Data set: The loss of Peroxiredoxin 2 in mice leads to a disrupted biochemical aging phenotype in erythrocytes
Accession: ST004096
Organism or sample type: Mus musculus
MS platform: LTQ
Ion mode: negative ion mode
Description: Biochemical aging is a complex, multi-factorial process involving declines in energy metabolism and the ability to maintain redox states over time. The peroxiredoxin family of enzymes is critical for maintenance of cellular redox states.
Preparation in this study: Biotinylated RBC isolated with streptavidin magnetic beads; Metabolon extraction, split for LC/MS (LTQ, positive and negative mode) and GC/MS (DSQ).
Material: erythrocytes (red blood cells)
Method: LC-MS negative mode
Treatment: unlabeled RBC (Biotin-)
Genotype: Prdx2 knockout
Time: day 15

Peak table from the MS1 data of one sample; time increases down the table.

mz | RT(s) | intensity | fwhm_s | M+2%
116.2 | 42 | 7.7e3 | 4 | -
737.5 | 42 | 1.3e4 | 6 | -
697.7 | 42 | 1.3e4 | 4 | -
580.1 | 42 | 1.3e4 | 3 | -
707.0 | 42 | 1.3e4 | 4 | -
445.5 | 42 | 1.2e4 | 6 | -
609.4 | 42 | 1.2e4 | 3 | -
862.5 | 42 | 1.2e4 | 2 | -
828.0 | 42 | 1.2e4 | 3 | -
541.8 | 42 | 1.2e4 | 5 | -
614.7 | 42 | 1.1e4 | 3 | -
645.9 | 42 | 1.1e4 | 2 | -
636.2 | 42 | 1.1e4 | 2 | -
815.6 | 42 | 1.1e4 | 3 | -
559.0 | 42 | 1.0e4 | 5 | -
351.8 | 42 | 1.0e4 | 4 | -
859.7 | 42 | 1.0e4 | 4 | -
813.7 | 42 | 9.6e3 | 3 | -
846.3 | 42 | 9.2e3 | 4 | -
842.0 | 42 | 8.9e3 | 3 | -
661.9 | 42 | 7.9e3 | 3 | -
330.8 | 42 | 1.3e4 | 4 | -
686.9 | 42 | 1.3e4 | 3 | -
640.8 | 42 | 1.3e4 | 4 | -
727.5 | 42 | 1.3e4 | 3 | -
903.2 | 42 | 1.3e4 | 3 | -
714.8 | 42 | 1.3e4 | 3 | -
658.2 | 42 | 1.2e4 | 6 | -
675.2 | 42 | 1.2e4 | 4 | -
662.5 | 42 | 1.2e4 | 4 | -
867.0 | 42 | 1.2e4 | 3 | -
423.8 | 42 | 1.2e4 | 5 | -
713.9 | 42 | 1.1e4 | 4 | -
819.1 | 42 | 1.1e4 | 2 | -
809.0 | 42 | 1.1e4 | 3 | -
691.0 | 42 | 1.1e4 | 3 | -
918.3 | 42 | 1.1e4 | 3 | -
843.9 | 42 | 1.0e4 | 2 | -
284.3 | 42 | 1.0e4 | 3 | -
540.9 | 42 | 1.0e4 | 4 | -
800.2 | 42 | 1.0e4 | 3 | -
637.0 | 42 | 9.8e3 | 5 | -
793.4 | 42 | 9.8e3 | 3 | -
680.1 | 42 | 9.5e3 | 3 | -
663.6 | 42 | 8.7e3 | 3 | -
827.3 | 42 | 8.3e3 | 5 | -
261.9 | 42 | 8.2e3 | 3 | -
781.6 | 42 | 8.1e3 | 2 | -
361.8 | 42 | 6.1e3 | 3 | -
756.6 | 43 | 1.3e4 | 5 | -
576.5 | 43 | 1.3e4 | 4 | -
697.0 | 43 | 1.3e4 | 4 | -
479.0 | 43 | 1.2e4 | 3 | -
802.5 | 43 | 1.2e4 | 3 | -
739.1 | 43 | 1.2e4 | 4 | -
805.8 | 43 | 1.1e4 | 3 | -
733.8 | 43 | 1.1e4 | 3 | -
794.8 | 43 | 9.9e3 | 2 | -
346.8 | 43 | 9.8e3 | 4 | -
117.2 | 43 | 9.3e3 | 32 | -
742.1 | 43 | 8.8e3 | 2 | -
674.6 | 43 | 8.4e3 | 4 | -
417.0 | 43 | 8.4e3 | 5 | -
275.1 | 43 | 6.9e3 | 3 | -
826.5 | 43 | 6.7e3 | 4 | -
677.8 | 43 | 1.3e4 | 3 | -
535.0 | 43 | 1.3e4 | 3 | -
719.4 | 43 | 1.2e4 | 5 | -
550.8 | 43 | 1.1e4 | 3 | -
147.1 | 43 | 1.1e4 | 5 | -
574.1 | 43 | 1.1e4 | 2 | -
274.2 | 43 | 1.1e4 | 3 | -
430.8 | 43 | 1.1e4 | 7 | -
660.7 | 43 | 9.2e3 | 2 | -
864.6 | 43 | 8.7e3 | 3 | -
166.2 | 43 | 8.6e3 | 2 | -
685.7 | 43 | 8.5e3 | 6 | -
291.1 | 43 | 6.8e3 | 2 | -
889.9 | 43 | 6.0e3 | 2 | -
653.1 | 44 | 1.2e4 | 4 | -
108.1 | 44 | 1.2e4 | 13 | -
569.0 | 44 | 9.4e3 | 2 | -
755.7 | 44 | 8.9e3 | 2 | -
177.0 | 44 | 8.5e3 | 5 | -
822.9 | 44 | 7.4e3 | 2 | -
446.7 | 44 | 7.2e3 | 2 | -
104.3 | 44 | 1.1e4 | 6 | -
241.1 | 44 | 8.4e3 | 3 | -
298.8 | 44 | 8.3e3 | 1 | -
136.1 | 44 | 7.6e3 | 9 | -
417.9 | 44 | 5.1e3 | 3 | -
127.2 | 45 | 1.0e4 | 3 | -
257.0 | 45 | 6.9e3 | 3 | -
141.2 | 45 | 4.8e3 | 6 | -
332.9 | 45 | 3.5e3 | 2 | -
249.1 | 45 | 1.2e4 | 3 | -
357.0 | 45 | 6.1e3 | 2 | -
313.7 | 45 | 5.0e3 | 1 | -
120.4 | 45 | 5.5e3 | 3 | -
211.1 | 45 | 3.8e3 | 4 | -
